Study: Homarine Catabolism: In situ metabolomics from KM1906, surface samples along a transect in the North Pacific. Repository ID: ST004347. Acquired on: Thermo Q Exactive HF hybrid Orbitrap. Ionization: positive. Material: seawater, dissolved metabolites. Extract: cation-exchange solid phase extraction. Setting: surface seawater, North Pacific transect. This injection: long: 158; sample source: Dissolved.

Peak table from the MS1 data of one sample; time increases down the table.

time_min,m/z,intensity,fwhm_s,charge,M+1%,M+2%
14.78,576.833,1.9e4,5,-,-,-
14.78,354.052,1.9e4,19,-,-,-
14.78,281.983,1.8e4,9,-,-,-
14.80,420.878,4.4e4,12,-,-,-
14.80,238.889,2.9e4,11,-,-,-
14.80,338.886,2.6e4,10,-,-,-
14.80,520.838,2.4e4,12,-,-,-
14.80,360.868,1.9e4,17,-,-,-
14.80,304.861,1.7e4,12,-,-,-
14.82,313.996,3.5e4,62,-,-,-
14.82,270.885,3.1e4,13,-,-,-
14.82,184.047,1.8e4,16,-,-,-
14.88,216.160,1.6e4,14,-,-,-
14.95,234.077,8.1e4,188,-,-,-
14.95,128.144,2.1e4,96,-,-,-
14.95,130.061,1.7e4,12,-,-,-
14.95,329.280,1.6e4,27,-,-,-
14.95,212.165,1.6e4,65,-,-,-
14.96,137.057,1.8e4,8,-,-,-
14.96,213.160,1.8e4,11,-,-,-
14.96,97.051,1.7e4,25,-,-,-
14.98,261.121,2.2e4,83,-,-,-
14.98,250.051,2.2e4,49,-,-,-
14.99,91.051,1.7e4,13,-,-,-
14.99,115.051,1.7e4,46,-,-,-
15.01,125.082,1.6e4,24,-,-,-
15.02,289.249,1.9e4,12,-,-,-
15.02,277.099,1.7e4,45,-,-,-
15.02,357.099,1.7e4,20,-,-,-
15.02,143.107,1.6e4,9,-,-,-
15.04,77.039,3.4e4,87,-,-,-
15.06,152.092,1.8e4,35,-,-,-
15.06,228.105,1.7e4,37,-,-,-
15.07,335.979,2.6e4,58,-,-,-
15.07,105.034,1.6e4,108,-,-,-
15.09,94.046,1.9e4,24,-,-,-
15.09,315.301,1.6e4,20,-,-,-
15.10,367.095,2.5e4,36,-,-,-
15.10,218.896,1.7e4,53,-,-,-
15.12,143.011,1.8e4,44,-,-,-
15.12,480.860,1.8e4,41,-,-,-
15.13,379.902,1.8e4,91,-,-,-
15.13,369.135,1.8e4,56,-,-,-
15.13,212.936,1.8e4,39,-,-,-
15.13,70.041,1.6e4,42,-,-,-
15.15,418.895,1.7e4,19,-,-,-
15.15,441.904,1.7e4,8,-,-,-
15.15,163.033,1.6e4,93,-,-,-
15.17,370.983,1.6e4,21,-,-,-
15.18,278.903,9.2e4,181,-,-,-
15.18,294.952,6.5e4,182,-,-,-
15.18,217.950,2.2e4,31,-,-,-
15.18,213.160,1.6e4,30,-,-,-
15.20,141.051,6.2e4,27,-,-,-
15.20,383.877,1.6e4,31,-,-,-
15.20,300.977,1.6e4,106,-,-,-
15.21,89.108,5.9e4,186,-,-,-
15.21,280.900,1.9e4,94,-,-,-
15.24,136.950,4.8e4,90,-,-,-
15.26,382.877,5.4e4,176,-,-,-
15.26,108.081,1.6e4,123,-,-,-
15.28,174.113,1.6e4,62,-,-,-
15.29,105.043,4.2e4,12,-,-,-
15.29,88.088,1.6e4,20,-,-,-
15.31,600.850,1.7e4,93,-,-,-
15.34,478.866,4.7e4,177,-,-,-
15.34,398.914,2.3e4,34,-,-,-
15.34,66.035,1.6e4,28,-,-,-
15.35,393.958,2.0e4,45,-,-,-
15.37,180.045,1.0e5,154,-,-,-
15.37,60.058,2.1e4,6,-,-,-
15.37,484.871,1.8e4,14,-,-,-
15.37,441.903,1.8e4,21,-,-,-
15.45,178.123,1.6e4,38,-,-,-
15.48,166.065,3.1e4,133,-,-,-
15.50,279.903,1.7e4,53,-,-,-
15.50,338.870,1.6e4,72,-,-,-
15.51,391.961,9.7e4,181,-,-,-
15.53,212.165,1.9e4,55,-,-,-
15.53,381.881,1.7e4,77,-,-,-
15.55,284.295,1.6e4,23,-,-,-
15.55,203.078,1.5e4,14,-,-,-
15.56,314.147,1.8e4,153,-,-,-
15.59,383.877,1.9e4,106,-,-,-
15.67,128.144,1.6e4,23,-,-,-
15.69,141.051,6.9e4,73,-,-,-
15.69,244.933,3.8e4,170,-,-,-
15.69,304.900,3.4e4,84,-,-,-
15.69,197.009,2.0e4,59,-,-,-
15.69,358.202,1.6e4,41,-,-,-
15.71,198.185,2.0e4,246,-,-,-
15.72,582.839,2.2e4,108,-,-,-
15.72,480.859,2.0e4,23,-,-,-
15.72,105.034,1.7e4,40,-,-,-
15.74,124.097,1.5e4,28,-,-,-
15.77,475.894,2.3e4,117,-,-,-
15.77,444.895,1.5e4,50,-,-,-
15.78,125.108,1.7e4,75,-,-,-
15.80,165.068,2.1e4,110,-,-,-
15.80,473.898,1.9e4,179,-,-,-
